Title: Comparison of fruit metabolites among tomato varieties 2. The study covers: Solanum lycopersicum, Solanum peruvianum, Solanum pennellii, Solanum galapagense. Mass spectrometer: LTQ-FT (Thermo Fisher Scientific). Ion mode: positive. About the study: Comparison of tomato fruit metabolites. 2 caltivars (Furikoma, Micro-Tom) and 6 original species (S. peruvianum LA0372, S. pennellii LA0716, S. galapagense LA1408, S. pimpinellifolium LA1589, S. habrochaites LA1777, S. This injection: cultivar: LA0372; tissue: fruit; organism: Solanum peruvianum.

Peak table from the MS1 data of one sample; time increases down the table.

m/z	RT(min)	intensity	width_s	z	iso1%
819.919	5.93	8.0e3	14	-	-
265.954	6.01	4.9e4	20	-	-
415.198	6.01	1.4e4	18	-	-
269.948	6.01	1.3e4	12	-	-
830.395	6.01	1.2e4	17	-	-
1361.269	6.09	1.2e4	35	-	-
612.292	6.09	8.1e3	18	-	-
553.266	6.12	5.1e4	7	-	-
811.401	6.12	4.7e4	145	-	-
540.614	6.12	4.4e4	5	-	-
812.423	6.12	3.8e4	12	-	-
235.183	6.12	1.8e4	5	-	-
810.449	6.12	1.5e4	22	-	-
834.914	6.12	1.3e4	49	-	-
1101.659	6.15	2.0e4	5	1	53
381.079	6.21	4.8e4	10	-	-
651.225	6.21	4.4e4	7	-	-
325.161	6.21	8.8e3	12	-	-
385.171	6.24	2.7e4	12	-	-
307.103	6.24	2.7e4	10	-	-
326.122	6.24	1.8e4	10	-	-
1495.773	6.24	1.8e4	24	-	-
325.098	6.27	1.3e4	9	-	-
325.123	6.30	3.3e4	14	-	-
384.150	6.30	3.0e4	10	-	-
343.124	6.30	3.0e4	10	-	-
342.140	6.30	2.3e4	10	-	-
829.283	6.30	1.6e4	12	-	-
543.132	6.32	2.7e4	23	-	-
315.128	6.32	1.8e4	10	-	-
1103.702	6.32	1.4e4	25	-	-
414.046	6.35	1.6e4	8	-	-
380.108	6.35	1.6e4	7	-	-
235.182	6.35	1.2e4	18	-	-
249.206	6.38	4.9e4	14	-	-
476.161	6.41	4.6e4	15	-	-
157.061	6.44	5.0e4	7	-	-
377.041	6.44	3.9e4	32	-	-
783.216	6.44	3.6e4	11	-	-
441.101	6.44	2.8e4	12	-	-
981.473	6.44	2.1e4	7	-	-
380.027	6.44	1.1e4	36	-	-
702.249	6.44	1.0e4	9	-	-
236.184	6.46	3.2e4	29	-	-
1189.409	6.49	4.3e4	15	1	37
222.097	6.49	2.5e4	16	-	-
523.180	6.49	1.0e4	16	-	-
667.216	6.49	1.0e4	11	-	-
1369.972	6.52	3.2e4	9	2	162
361.153	6.52	2.5e4	17	-	-
458.187	6.52	2.4e4	9	-	-
505.169	6.52	1.9e4	19	-	-
249.208	6.52	6.6e3	38	-	-
289.092	6.56	3.4e4	13	-	-
512.197	6.56	2.6e4	11	-	-
1198.413	6.59	5.0e4	13	2	95
361.134	6.59	4.3e4	15	-	-
685.227	6.59	3.8e4	15	-	-
379.038	6.59	3.3e4	34	-	-
504.192	6.59	3.2e4	9	-	-
1117.387	6.59	3.0e4	11	2	94
1027.327	6.59	2.5e4	13	1	33
1108.383	6.59	2.1e4	9	2	80
1027.858	6.59	1.8e4	13	-	-
685.253	6.59	1.7e4	15	1	48
1027.385	6.59	1.1e4	13	-	-
195.088	6.62	2.3e4	29	-	-
684.254	6.62	1.8e4	16	-	-
490.176	6.62	1.4e4	9	-	-
702.252	6.62	1.4e4	15	-	-
222.097	6.65	3.5e4	13	-	-
1044.381	6.68	4.3e4	11	1	46
981.473	6.68	2.1e4	20	2	106
951.396	6.68	1.7e4	22	-	-
593.192	6.71	3.6e4	9	-	-
335.060	6.71	2.8e4	9	-	-
1495.770	6.71	1.3e4	15	-	-
441.099	6.71	1.2e4	9	-	-
308.001	6.71	1.0e4	38	-	-
431.140	6.74	3.1e4	7	-	-
294.264	6.77	3.5e4	32	-	-
864.319	6.77	2.9e4	14	-	-
885.249	6.77	1.4e4	5	-	-
266.233	6.77	1.4e4	11	-	-
543.124	6.77	1.2e4	9	-	-
522.195	6.80	1.6e4	16	-	-
163.060	6.80	1.4e4	11	-	-
810.432	6.83	7.9e3	14	-	-
612.208	6.83	6.0e3	16	-	-
242.087	6.86	4.9e4	14	-	-
225.060	6.86	3.1e4	16	-	-
204.087	6.86	2.0e4	11	-	-
384.150	6.86	1.4e4	13	-	-
391.284	6.86	1.1e4	38	-	-
982.476	6.86	1.0e4	11	-	-
382.029	6.86	8.3e3	13	-	-
377.041	6.89	4.4e4	18	1	14
1098.418	6.89	1.8e4	9	-	-
270.118	6.89	1.4e4	16	-	-
263.016	6.92	4.4e4	18	-	-
